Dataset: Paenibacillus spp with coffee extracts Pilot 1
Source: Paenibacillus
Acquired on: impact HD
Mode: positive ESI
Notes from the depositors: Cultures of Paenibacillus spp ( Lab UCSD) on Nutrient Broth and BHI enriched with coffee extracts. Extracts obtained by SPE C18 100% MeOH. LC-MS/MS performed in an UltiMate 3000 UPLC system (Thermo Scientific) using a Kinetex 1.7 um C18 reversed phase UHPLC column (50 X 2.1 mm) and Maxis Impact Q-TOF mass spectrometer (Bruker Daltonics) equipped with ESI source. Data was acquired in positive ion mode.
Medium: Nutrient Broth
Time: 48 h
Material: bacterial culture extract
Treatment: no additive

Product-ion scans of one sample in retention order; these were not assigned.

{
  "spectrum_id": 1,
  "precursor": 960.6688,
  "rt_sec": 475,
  "mz": [117.0630, 175.1120, 186.1033, 835.5798, 836.0750, 862.5859, 876.9273, 877.2585, 877.5880, 896.2711, 896.6086, 896.9459, 910.9549, 911.2792, 911.6230, 911.9464, 923.6310, 924.1288, 931.1388, 931.6460, 932.1494, 932.6583, 938.3211, 938.6532, 938.9846, 939.3222, 939.6566, 956.9832, 957.3246, 957.6673, 958.0018, 958.3352, 958.6719, 959.0031, 959.1221, 960.6690],
  "h": [1, 2, 1, 1, 2, 1, 2, 1, 1, 1, 1, 1, 2, 3, 3, 1, 1, 2, 1, 4, 2, 2, 4, 5, 5, 4, 2, 1, 1, 19, 31, 28, 13, 6, 1, 100]
}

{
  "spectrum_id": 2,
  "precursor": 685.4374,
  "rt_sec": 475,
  "mz": [172.9576, 176.0454, 254.9665, 266.8784, 519.2585, 647.3595, 648.1042, 648.4344, 662.4473, 662.7820, 663.1153, 663.4500, 663.7802, 666.7830, 667.1221, 667.4534, 667.7855, 668.1154, 681.7856, 682.1276, 682.4638, 682.8007, 683.1384, 683.4678, 685.4363],
  "h": [1, 1, 1, 1, 1, 1, 1, 1, 1, 3, 2, 2, 1, 1, 1, 4, 3, 2, 1, 5, 6, 3, 2, 1, 100]
}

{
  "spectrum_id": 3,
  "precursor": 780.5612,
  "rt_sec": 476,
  "mz": [116.1164, 138.0291, 524.3167, 525.3223, 538.3342, 539.3404, 723.9974, 724.2466, 724.4909, 724.7460, 726.1417, 726.4948, 735.0097, 735.2511, 735.5059, 736.9919, 738.5093, 738.7574, 739.0078, 739.2645, 739.5089, 746.2615, 755.5060, 755.8452, 756.1732, 760.5205, 760.7676, 760.8470, 761.0173, 762.2531, 762.5052, 777.0306, 777.2727, 777.5303, 778.5394, 780.5624],
  "h": [2, 3, 17, 5, 8, 3, 4, 5, 3, 3, 2, 3, 2, 2, 4, 2, 3, 6, 5, 3, 2, 2, 2, 3, 3, 6, 6, 3, 4, 6, 4, 3, 2, 5, 2, 100]
}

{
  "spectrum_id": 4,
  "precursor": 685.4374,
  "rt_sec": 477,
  "mz": [104.9644, 172.9603, 186.9753, 187.9781, 228.9681, 240.9509, 268.9836, 519.2571, 628.7558, 629.0885, 648.1179, 648.4341, 649.1097, 662.1046, 662.7772, 663.1161, 663.4512, 666.7790, 667.1220, 667.4568, 667.7911, 668.1172, 668.4665, 681.7938, 682.1267, 682.4637, 682.7961, 683.1321, 683.3433, 683.4418, 685.4362],
  "h": [1, 1, 1, 1, 1, 1, 1, 1, 1, 1, 1, 1, 1, 1, 3, 3, 1, 2, 1, 4, 4, 2, 1, 1, 7, 8, 5, 3, 1, 1, 100]
}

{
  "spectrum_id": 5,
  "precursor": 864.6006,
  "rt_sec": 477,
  "mz": [157.1006, 780.5587, 781.5627, 782.5684, 794.5693, 813.5502, 813.8843, 814.2191, 814.5525, 819.5585, 826.0684, 830.3182, 835.5763, 836.0813, 836.5699, 840.3342, 840.5847, 840.8330, 842.8987, 843.2311, 843.5738, 845.0765, 847.5616, 847.9061, 851.3299, 852.3245, 862.2484, 862.5836, 862.7482, 862.9175, 863.0892, 864.5999],
  "h": [2, 6, 3, 1, 1, 4, 3, 2, 1, 1, 1, 1, 4, 3, 1, 2, 1, 2, 1, 2, 2, 1, 2, 2, 1, 1, 25, 37, 1, 25, 2, 100]
}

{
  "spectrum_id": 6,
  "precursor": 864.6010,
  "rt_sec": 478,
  "mz": [117.0650, 157.0998, 779.5375, 780.5594, 781.5674, 794.5803, 795.5854, 813.5507, 813.8864, 814.2136, 819.3093, 819.5674, 835.5777, 836.0787, 836.5935, 840.0936, 840.3366, 840.5851, 840.8394, 843.2309, 843.8980, 847.5776, 847.9084, 848.2414, 852.8205, 861.5917, 862.2497, 862.5854, 862.9188, 863.0888, 864.6005],
  "h": [1, 1, 1, 4, 3, 3, 2, 3, 2, 2, 1, 1, 4, 2, 1, 1, 2, 2, 2, 2, 1, 2, 3, 1, 1, 1, 23, 33, 27, 2, 100]
}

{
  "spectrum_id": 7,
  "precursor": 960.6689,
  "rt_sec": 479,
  "mz": [117.0657, 157.0797, 186.1024, 389.2411, 780.5560, 862.5862, 862.9150, 864.6002, 865.1005, 866.1077, 877.2617, 877.5969, 881.9235, 896.6048, 896.9490, 898.6302, 910.9479, 911.2742, 911.6249, 911.9565, 932.1465, 938.3177, 938.6537, 938.9890, 939.3217, 939.6592, 956.9404, 957.3183, 957.6672, 958.0016, 958.1787, 958.3369, 958.6736, 958.8448, 959.0033, 960.6691],
  "h": [1, 1, 1, 1, 1, 1, 1, 1, 2, 1, 1, 1, 2, 2, 1, 1, 2, 2, 3, 1, 1, 4, 6, 6, 3, 1, 1, 1, 17, 27, 1, 21, 17, 1, 7, 100]
}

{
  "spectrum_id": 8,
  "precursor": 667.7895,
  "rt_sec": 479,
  "mz": [117.0642, 172.9607, 186.1042, 186.9736, 214.9507, 233.1585, 254.9651, 364.9472, 409.2657, 447.2878, 505.3327, 519.2570, 520.2646, 587.5438, 647.4367, 647.7676, 648.1069, 648.1956, 648.4415, 648.7746, 649.1074, 649.4448, 664.4544, 665.3538, 666.1084, 667.7878],
  "h": [1, 1, 1, 1, 1, 1, 1, 1, 1, 1, 1, 4, 1, 1, 3, 3, 49, 1, 42, 23, 12, 4, 1, 1, 1, 100]
}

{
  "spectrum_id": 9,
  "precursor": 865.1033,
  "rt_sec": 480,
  "mz": [157.1005, 780.5646, 781.5630, 794.5793, 795.5800, 813.5466, 813.8820, 814.2200, 814.5475, 819.8060, 826.0773, 835.5789, 836.0844, 840.8300, 841.0771, 845.0780, 847.5716, 847.9069, 848.2445, 848.5810, 852.3391, 852.5823, 861.5842, 862.2509, 862.5834, 862.8383, 862.9182, 863.0821, 863.2545, 863.3382, 863.5841, 865.1033],
  "h": [2, 3, 2, 6, 3, 3, 3, 3, 1, 1, 1, 1, 1, 1, 1, 1, 3, 2, 1, 1, 1, 1, 1, 17, 26, 1, 20, 2, 11, 3, 11, 100]
}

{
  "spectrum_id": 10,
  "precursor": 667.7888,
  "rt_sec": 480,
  "mz": [117.0641, 186.1034, 214.9523, 233.1599, 240.9533, 254.9684, 313.1844, 389.2457, 409.7599, 438.2807, 496.3239, 519.2597, 520.2621, 621.4139, 647.4374, 647.7651, 648.1060, 648.4411, 648.7753, 649.1095, 649.4445, 665.3553, 666.1111, 667.7882],
  "h": [1, 1, 1, 1, 1, 1, 1, 1, 1, 1, 1, 3, 2, 1, 2, 1, 41, 34, 21, 11, 2, 3, 1, 100]
}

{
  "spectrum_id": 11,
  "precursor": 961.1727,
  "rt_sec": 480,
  "mz": [117.0649, 186.1058, 679.4627, 794.5747, 847.9190, 848.2319, 862.2523, 862.5907, 864.5990, 865.1065, 882.2653, 896.6010, 896.9477, 897.2728, 910.9548, 911.2786, 911.6180, 911.9542, 931.6451, 938.3182, 938.6549, 938.9901, 939.3204, 939.6573, 939.9894, 944.9725, 945.2995, 957.3503, 957.6676, 958.0034, 958.3362, 958.6687, 959.0038, 959.3381, 959.6531, 961.1713],
  "h": [1, 1, 1, 1, 1, 1, 1, 1, 2, 1, 1, 2, 1, 1, 1, 2, 2, 1, 1, 4, 5, 5, 2, 2, 1, 1, 1, 1, 16, 30, 23, 15, 8, 4, 8, 100]
}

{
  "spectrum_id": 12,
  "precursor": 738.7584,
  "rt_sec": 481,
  "mz": [496.3238, 525.3475, 612.4163, 648.1080, 648.4384, 667.4583, 667.7897, 668.1231, 682.1286, 709.4836, 709.7366, 714.7251, 716.1521, 716.4815, 723.4862, 723.9975, 724.2471, 724.4957, 724.7480, 724.9965, 725.2599, 725.7247, 734.9999, 735.0985, 735.2528, 735.5035, 735.7545, 735.8444, 736.0053, 736.1599, 736.2545, 736.4943, 736.7392, 736.9860, 737.2352, 738.7562],
  "h": [4, 4, 4, 6, 13, 10, 9, 5, 3, 4, 6, 4, 4, 6, 6, 48, 90, 64, 39, 12, 5, 4, 17, 7, 69, 65, 38, 4, 26, 4, 10, 12, 6, 9, 7, 100]
}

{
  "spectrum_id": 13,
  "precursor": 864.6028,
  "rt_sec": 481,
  "mz": [157.1001, 177.0971, 780.5635, 794.5787, 795.5847, 796.5782, 813.5574, 813.8918, 814.2210, 814.8880, 819.3141, 824.2966, 835.5766, 840.3369, 840.5768, 840.8401, 841.0937, 841.3282, 845.0799, 847.5774, 847.9083, 852.0800, 852.5852, 861.2929, 862.2502, 862.3492, 862.5853, 862.9191, 863.0857, 864.6020],
  "h": [1, 1, 2, 9, 5, 1, 2, 1, 1, 1, 1, 1, 1, 1, 1, 1, 1, 1, 1, 2, 2, 1, 1, 1, 13, 1, 21, 17, 2, 100]
}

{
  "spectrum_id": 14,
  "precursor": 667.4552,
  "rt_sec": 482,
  "mz": [172.9563, 176.0454, 186.9787, 233.1603, 240.9514, 254.9683, 380.2442, 389.2389, 447.2921, 467.3041, 519.2604, 621.4163, 647.4314, 647.7673, 648.1075, 648.4421, 648.7771, 649.1115, 649.4466, 663.9395, 664.1165, 664.1863, 664.4565, 665.3574, 667.4537],
  "h": [1, 1, 1, 1, 1, 1, 1, 1, 1, 1, 3, 1, 1, 1, 24, 25, 13, 7, 2, 1, 1, 1, 1, 2, 100]
}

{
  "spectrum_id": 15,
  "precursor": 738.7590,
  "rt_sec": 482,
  "mz": [473.9798, 583.3986, 648.1070, 648.4358, 648.7836, 667.4513, 667.7917, 668.1251, 704.2105, 709.7402, 711.8194, 723.2930, 723.4913, 723.9973, 724.2461, 724.4993, 724.7479, 724.9979, 725.2476, 725.4842, 725.7254, 725.9783, 735.0009, 735.1094, 735.1625, 735.2533, 735.5043, 735.7548, 735.8156, 736.0082, 736.2590, 736.4905, 736.7343, 736.9902, 737.2376, 738.7568],
  "h": [3, 3, 6, 9, 3, 10, 8, 4, 3, 3, 4, 3, 5, 48, 71, 51, 29, 12, 4, 4, 5, 3, 11, 3, 3, 51, 61, 33, 4, 19, 6, 10, 10, 7, 4, 100]
}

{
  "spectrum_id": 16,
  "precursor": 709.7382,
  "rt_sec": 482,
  "mz": [172.9566, 435.2793, 551.3260, 583.3799, 607.3877, 612.4113, 648.1047, 648.4395, 648.7794, 649.1156, 663.4520, 666.7845, 667.1207, 667.4551, 667.7862, 668.1255, 668.4612, 682.1357, 683.1344, 686.1301, 686.4678, 686.7963, 687.1417, 687.4625, 687.8042, 689.2125, 689.4566, 689.9637, 706.4739, 706.8127, 707.1490, 707.4807, 709.7347],
  "h": [3, 4, 5, 5, 4, 3, 19, 26, 11, 6, 10, 7, 6, 17, 17, 10, 4, 5, 3, 8, 4, 8, 11, 5, 3, 7, 6, 4, 10, 7, 6, 5, 100]
}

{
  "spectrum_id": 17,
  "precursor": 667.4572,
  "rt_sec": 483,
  "mz": [240.9510, 409.2595, 519.2608, 647.4352, 647.7681, 648.1080, 648.4421, 648.7769, 649.1134, 649.4446, 649.7784, 665.3555, 667.4564],
  "h": [1, 1, 2, 1, 1, 19, 18, 11, 4, 2, 1, 1, 100]
}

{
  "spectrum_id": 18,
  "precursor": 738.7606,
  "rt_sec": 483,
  "mz": [409.2643, 467.3059, 519.2562, 525.3494, 648.1086, 648.4402, 667.4568, 667.7918, 668.1232, 682.1310, 687.1357, 709.9877, 716.1536, 716.4924, 723.4877, 723.7017, 723.9963, 724.2490, 724.5011, 724.7512, 725.0051, 725.2527, 726.2266, 735.0048, 735.1086, 735.2560, 735.5058, 735.7591, 735.8260, 736.0057, 736.2613, 736.5018, 736.7443, 736.9889, 737.2401, 738.7598],
  "h": [4, 3, 6, 3, 4, 5, 10, 6, 9, 4, 3, 3, 5, 5, 3, 3, 43, 63, 59, 28, 14, 6, 5, 9, 6, 57, 65, 33, 3, 15, 7, 9, 7, 7, 5, 100]
}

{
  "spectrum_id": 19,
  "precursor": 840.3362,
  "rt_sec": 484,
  "mz": [686.4426, 779.8585, 782.7787, 783.0363, 786.2922, 793.7975, 794.0480, 797.5544, 798.8820, 799.0353, 799.5488, 800.7943, 804.7980, 813.5512, 813.8877, 814.2219, 814.5561, 814.8882, 815.2303, 818.2137, 818.8924, 819.2208, 819.5668, 820.0650, 823.5507, 824.9434, 826.3306, 826.5558, 836.5862, 837.0871, 837.3276, 837.5793, 838.2313, 838.5647, 840.3348],
  "h": [8, 7, 5, 6, 5, 6, 6, 5, 6, 8, 5, 6, 6, 7, 27, 30, 17, 7, 5, 5, 8, 5, 7, 5, 5, 6, 7, 5, 12, 21, 5, 11, 10, 9, 100]
}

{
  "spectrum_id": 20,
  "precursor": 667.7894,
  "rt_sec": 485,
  "mz": [175.1121, 380.2378, 409.2652, 438.2815, 496.3219, 519.2602, 648.1064, 648.4415, 648.7743, 649.1080, 649.4437, 667.7891],
  "h": [1, 1, 1, 1, 1, 2, 11, 10, 7, 2, 1, 100]
}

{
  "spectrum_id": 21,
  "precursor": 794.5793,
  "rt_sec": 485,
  "mz": [126.0299, 138.0299, 168.0443, 186.0569, 226.0518, 524.3170, 525.3206, 538.3368, 552.3497, 553.3494, 667.4564, 724.2449, 724.7407, 738.7670, 739.0071, 739.2585, 749.7641, 750.0165, 751.0001, 751.2489, 751.4988, 751.7544, 765.1868, 769.5209, 774.8470, 775.1897, 775.5336, 776.7663, 777.0204, 782.5364, 782.7849, 783.2897, 791.2781, 791.5222, 791.7824, 794.5788],
  "h": [2, 3, 3, 2, 2, 18, 4, 1, 7, 3, 3, 2, 2, 2, 2, 2, 2, 1, 1, 2, 2, 1, 1, 1, 2, 2, 2, 2, 2, 1, 2, 2, 3, 3, 2, 100]
}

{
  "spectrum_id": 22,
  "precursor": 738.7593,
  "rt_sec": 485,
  "mz": [438.2838, 519.2579, 667.4565, 667.7877, 668.1204, 682.1276, 682.4573, 686.7992, 687.1313, 703.9774, 709.7421, 715.4849, 716.1482, 716.4871, 723.2928, 723.8920, 723.9957, 724.2495, 724.4980, 724.7509, 725.0020, 725.2526, 725.4856, 734.9027, 735.0049, 735.1086, 735.2531, 735.5050, 735.7552, 736.0090, 736.2577, 736.4967, 736.7424, 736.9957, 737.2394, 738.7600],
  "h": [3, 3, 10, 8, 6, 4, 3, 4, 4, 3, 4, 3, 4, 5, 4, 3, 39, 57, 54, 28, 11, 5, 3, 3, 13, 3, 48, 58, 29, 13, 6, 7, 5, 5, 4, 100]
}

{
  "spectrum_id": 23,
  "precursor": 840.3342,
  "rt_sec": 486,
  "mz": [583.3933, 667.4549, 686.4401, 779.5276, 784.2092, 784.8699, 786.5363, 794.0409, 794.5361, 798.5289, 798.8774, 801.0508, 804.7957, 813.5499, 813.8864, 814.2192, 814.5547, 814.9026, 818.5551, 818.8937, 819.3074, 819.5593, 819.8145, 825.0298, 825.8160, 826.0720, 826.3282, 836.5310, 836.5887, 837.0898, 837.5769, 837.7897, 838.0993, 838.2255, 838.5623, 840.3318],
  "h": [5, 7, 4, 6, 6, 5, 6, 7, 5, 6, 4, 6, 5, 12, 26, 16, 11, 5, 8, 8, 6, 10, 6, 4, 6, 7, 5, 4, 14, 18, 12, 5, 5, 10, 14, 100]
}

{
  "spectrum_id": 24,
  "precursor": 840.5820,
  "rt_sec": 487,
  "mz": [175.1119, 612.9092, 667.4540, 779.5231, 779.8593, 782.7702, 784.2030, 784.8616, 786.0405, 793.7897, 794.2982, 797.0389, 797.5371, 799.5413, 808.5494, 813.8788, 814.2150, 814.5588, 814.8987, 818.2191, 818.5562, 818.8904, 819.5576, 820.0495, 825.5517, 826.0702, 836.5826, 837.0895, 837.5807, 837.8903, 838.0842, 838.2285, 838.5621, 838.8076, 838.8979, 840.5828],
  "h": [5, 5, 7, 7, 5, 5, 6, 5, 5, 6, 5, 6, 5, 7, 6, 9, 13, 12, 5, 6, 8, 8, 8, 6, 5, 7, 10, 17, 15, 5, 7, 12, 19, 7, 12, 100]
}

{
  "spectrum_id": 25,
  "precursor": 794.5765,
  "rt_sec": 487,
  "mz": [126.0299, 138.0308, 524.3146, 538.3336, 552.3496, 553.3503, 667.7906, 668.1241, 724.2418, 724.4919, 738.7597, 739.0040, 751.0057, 751.4978, 761.0216, 769.8510, 771.5258, 772.0334, 774.8522, 775.1889, 775.2730, 775.5291, 775.7824, 776.7699, 777.0074, 782.5370, 782.7896, 791.0330, 791.2695, 791.3267, 791.5289, 791.7866, 794.5760],
  "h": [3, 4, 14, 3, 8, 4, 5, 4, 4, 4, 5, 3, 4, 4, 3, 3, 3, 3, 5, 3, 3, 7, 2, 6, 5, 4, 6, 3, 4, 3, 3, 3, 100]
}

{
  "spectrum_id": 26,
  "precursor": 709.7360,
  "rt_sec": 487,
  "mz": [172.9574, 200.9333, 467.3044, 551.3235, 554.3725, 607.3901, 648.1090, 648.4379, 649.0969, 666.7889, 667.1147, 667.4523, 667.7869, 668.1215, 668.4591, 682.1333, 682.4654, 682.8044, 683.1319, 686.1269, 686.4625, 686.8013, 687.1370, 687.4702, 687.7980, 689.4608, 689.7089, 692.7135, 692.9543, 693.2053, 706.4678, 706.8120, 707.1420, 707.2232, 707.4756, 709.7347],
  "h": [4, 4, 5, 8, 5, 8, 5, 8, 4, 4, 4, 37, 41, 24, 13, 8, 6, 4, 5, 10, 13, 44, 36, 30, 19, 3, 4, 4, 5, 5, 5, 5, 5, 4, 11, 100]
}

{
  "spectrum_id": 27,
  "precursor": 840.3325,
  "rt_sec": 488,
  "mz": [467.3071, 493.6641, 532.0197, 724.7536, 739.0051, 784.2034, 786.5424, 793.5353, 793.7933, 794.0449, 797.0515, 797.7888, 798.8795, 799.2078, 799.5383, 800.7952, 813.8858, 814.2136, 814.5518, 818.2180, 818.5529, 818.8914, 819.2255, 819.5491, 819.8094, 822.8172, 824.5464, 826.0738, 836.5778, 837.0901, 837.5751, 838.0949, 838.2311, 838.5623, 838.8145, 840.3327],
  "h": [5, 5, 4, 4, 5, 4, 7, 4, 5, 5, 4, 4, 4, 6, 6, 5, 11, 9, 7, 7, 8, 11, 9, 7, 7, 4, 6, 7, 12, 12, 14, 4, 15, 17, 6, 100]
}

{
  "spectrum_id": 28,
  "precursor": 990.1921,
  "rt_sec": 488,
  "mz": [175.1089, 186.1022, 240.9507, 865.1055, 881.9355, 893.6249, 894.1150, 894.6165, 911.2797, 915.9570, 930.2943, 930.6285, 930.9615, 931.3000, 931.6386, 938.3171, 938.6614, 938.9905, 939.3331, 944.9661, 945.6410, 960.6614, 961.1734, 961.6768, 962.1752, 964.3220, 964.6592, 964.9917, 965.3117, 972.6782, 987.0243, 987.3481, 987.6906, 988.3558, 988.6823, 990.1928],
  "h": [1, 1, 2, 1, 2, 1, 1, 1, 2, 1, 7, 7, 8, 5, 2, 2, 2, 2, 2, 1, 2, 6, 5, 3, 1, 1, 3, 3, 2, 2, 2, 2, 1, 2, 8, 100]
}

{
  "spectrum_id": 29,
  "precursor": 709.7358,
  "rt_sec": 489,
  "mz": [186.9767, 268.9827, 429.2825, 525.3484, 551.3307, 552.3320, 607.3906, 648.0974, 648.4382, 648.7778, 663.4509, 666.7745, 667.4560, 667.7871, 668.1202, 668.4560, 668.7928, 682.4650, 682.7925, 683.4669, 686.1346, 686.4633, 686.8016, 687.1343, 687.4700, 687.8059, 688.1352, 689.4457, 692.4650, 706.1374, 706.4717, 706.8120, 707.2160, 707.4789, 707.9602, 709.7350],
  "h": [4, 3, 4, 4, 5, 4, 4, 5, 9, 5, 6, 4, 43, 38, 22, 9, 7, 4, 3, 4, 12, 19, 52, 65, 49, 18, 7, 4, 4, 6, 6, 9, 7, 6, 4, 100]
}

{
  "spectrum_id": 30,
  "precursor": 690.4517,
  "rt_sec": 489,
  "mz": [172.9600, 228.9666, 240.9523, 254.9664, 648.1129, 648.4440, 666.7773, 667.1191, 667.4539, 667.7885, 668.1229, 668.4568, 668.7904, 669.1257, 677.9437, 686.4420, 686.8005, 687.0579, 687.1362, 687.3480, 687.4658, 687.5818, 687.8054, 688.1367, 688.4594, 688.5978, 688.6735, 688.8196, 688.8630],
  "h": [1, 1, 2, 1, 2, 1, 8, 6, 100, 89, 64, 26, 7, 2, 1, 5, 36, 1, 98, 1, 80, 1, 34, 11, 5, 1, 1, 1, 1]
}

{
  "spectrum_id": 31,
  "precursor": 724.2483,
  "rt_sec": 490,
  "mz": [380.2386, 409.2582, 438.2815, 467.3072, 554.3724, 583.3950, 641.4328, 666.7844, 667.4538, 667.7886, 668.1250, 668.4555, 685.4375, 686.4407, 687.4471, 701.4741, 701.8138, 703.7218, 703.9650, 704.2180, 704.4703, 709.4818, 709.7361, 709.9875, 710.2391, 721.1576, 721.4987, 724.2474],
  "h": [2, 2, 2, 2, 2, 2, 2, 2, 16, 23, 12, 6, 54, 24, 4, 2, 2, 3, 2, 2, 2, 6, 8, 7, 4, 1, 2, 100]
}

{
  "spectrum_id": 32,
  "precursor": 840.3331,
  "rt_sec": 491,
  "mz": [254.9668, 551.3741, 668.1238, 686.4414, 724.2437, 779.8641, 783.2793, 784.2012, 784.5325, 786.0455, 786.5402, 797.5508, 801.0486, 808.5458, 813.8873, 814.2258, 818.2241, 818.5588, 818.8871, 819.2161, 819.3010, 819.5610, 819.8132, 824.5467, 825.8281, 826.0733, 836.5831, 836.9396, 837.0817, 837.3177, 837.5886, 837.9008, 838.2341, 838.5704, 838.7990, 840.3334],
  "h": [5, 5, 6, 8, 5, 5, 5, 8, 11, 5, 6, 6, 5, 7, 8, 13, 9, 21, 13, 7, 6, 12, 8, 7, 7, 6, 12, 8, 15, 5, 17, 6, 19, 21, 8, 100]
}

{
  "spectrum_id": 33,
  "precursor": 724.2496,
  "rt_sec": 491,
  "mz": [380.2405, 409.2602, 415.9310, 454.9643, 525.3454, 554.3694, 583.3937, 641.4413, 667.4552, 667.7909, 668.1221, 668.4585, 668.8006, 685.4373, 686.4418, 687.1310, 687.4460, 701.4777, 701.8109, 702.1458, 703.4658, 703.7238, 703.9731, 704.2141, 709.4885, 709.7340, 709.9927, 710.2341, 710.4922, 721.1631, 721.4943, 721.8213, 724.2488],
  "h": [1, 1, 1, 1, 1, 2, 1, 2, 18, 18, 11, 7, 2, 64, 25, 2, 6, 4, 3, 2, 2, 2, 4, 2, 5, 7, 7, 3, 2, 2, 2, 1, 100]
}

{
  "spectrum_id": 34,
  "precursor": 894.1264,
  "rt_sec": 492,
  "mz": [157.1002, 832.8982, 833.2370, 833.5737, 833.8976, 834.2390, 838.2429, 838.5676, 840.3318, 840.5793, 840.8321, 841.0779, 841.3301, 847.5743, 847.9178, 848.2406, 852.3220, 852.5868, 854.5952, 854.8453, 855.0935, 855.3361, 855.5978, 864.6035, 865.1005, 867.2501, 867.5973, 867.9258, 868.2640, 874.8420, 880.6037, 891.3679, 891.6247, 892.1309, 892.6124, 894.1241],
  "h": [2, 7, 6, 5, 3, 1, 1, 1, 2, 2, 2, 1, 1, 1, 2, 3, 1, 2, 1, 3, 4, 1, 3, 3, 1, 2, 3, 5, 2, 2, 1, 2, 2, 1, 1, 100]
}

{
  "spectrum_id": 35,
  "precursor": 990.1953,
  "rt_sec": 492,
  "mz": [117.0634, 175.1123, 186.1023, 881.5945, 881.9265, 893.6331, 894.1345, 894.6182, 901.2806, 909.6400, 911.6248, 930.2939, 930.6377, 930.9644, 931.3102, 931.6371, 935.3104, 935.6314, 938.3259, 938.6507, 939.0002, 939.3171, 939.6589, 958.0155, 958.6721, 959.0086, 964.3242, 964.6504, 964.9942, 965.3281, 965.6553, 987.0114, 987.3625, 987.6952, 988.6809, 990.1938],
  "h": [1, 1, 1, 2, 2, 2, 1, 1, 1, 1, 1, 3, 4, 5, 3, 2, 1, 1, 1, 2, 1, 2, 1, 1, 2, 1, 2, 3, 4, 2, 1, 1, 2, 1, 5, 100]
}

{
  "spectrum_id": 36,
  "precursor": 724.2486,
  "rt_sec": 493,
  "mz": [157.0818, 254.9702, 409.2684, 438.2835, 467.3007, 496.3291, 554.3724, 583.3939, 583.8895, 612.4100, 641.4411, 667.4554, 667.7894, 668.1226, 668.4612, 685.4389, 686.4425, 687.4454, 701.4804, 701.8198, 702.1473, 702.4833, 703.4615, 703.7115, 703.9678, 709.4890, 709.7353, 709.9875, 710.2442, 720.8264, 721.1535, 721.4863, 724.2482],
  "h": [1, 1, 1, 2, 1, 2, 2, 1, 1, 1, 1, 18, 13, 8, 3, 100, 37, 8, 2, 2, 2, 1, 1, 1, 3, 3, 4, 4, 3, 2, 2, 2, 72]
}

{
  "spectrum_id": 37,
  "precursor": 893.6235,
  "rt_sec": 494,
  "mz": [157.0995, 667.4598, 667.7850, 686.8026, 832.8969, 833.2350, 833.5724, 833.9024, 838.2435, 840.3338, 840.8287, 847.9114, 848.2510, 852.3322, 852.5774, 852.8294, 854.5934, 854.8484, 855.0948, 855.3439, 855.5955, 855.8398, 856.0963, 865.0998, 866.9222, 867.2596, 867.5883, 867.9279, 868.2618, 877.5988, 877.8553, 889.8475, 890.5792, 891.3769, 891.6255, 893.6239],
  "h": [3, 1, 1, 1, 3, 5, 4, 3, 1, 2, 1, 2, 1, 2, 1, 2, 2, 3, 3, 3, 2, 2, 1, 1, 3, 7, 7, 4, 2, 1, 1, 1, 1, 1, 1, 100]
}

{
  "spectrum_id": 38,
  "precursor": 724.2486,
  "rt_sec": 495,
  "mz": [667.4569, 667.7888, 668.1254, 668.4577, 685.4383, 686.4419, 687.4459, 701.8133, 703.4505, 709.4860, 709.7386, 709.9885, 721.4893, 724.2483],
  "h": [4, 5, 4, 1, 100, 38, 8, 1, 1, 1, 2, 2, 1, 27]
}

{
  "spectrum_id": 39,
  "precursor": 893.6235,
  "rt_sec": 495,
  "mz": [157.0998, 226.9360, 724.2422, 832.9016, 833.2322, 833.5658, 833.9017, 834.2516, 840.0836, 840.3309, 840.5797, 840.8306, 841.3364, 841.5755, 847.5725, 847.9080, 848.5806, 852.3326, 854.5933, 854.8447, 855.1013, 855.3430, 855.5905, 866.9281, 867.2601, 867.5911, 867.9251, 868.2581, 869.6003, 889.8343, 890.3405, 890.5817, 891.3746, 891.6061, 891.8685, 893.6226],
  "h": [3, 1, 1, 4, 4, 3, 2, 1, 1, 2, 2, 1, 1, 1, 2, 1, 1, 1, 2, 3, 5, 3, 2, 3, 9, 8, 4, 1, 1, 2, 2, 1, 2, 2, 1, 100]
}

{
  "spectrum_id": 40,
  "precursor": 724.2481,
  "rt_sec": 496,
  "mz": [667.4535, 667.7897, 668.1246, 685.4376, 686.4412, 687.4448, 703.4546, 709.7403, 724.2469],
  "h": [2, 2, 1, 100, 39, 8, 1, 1, 18]
}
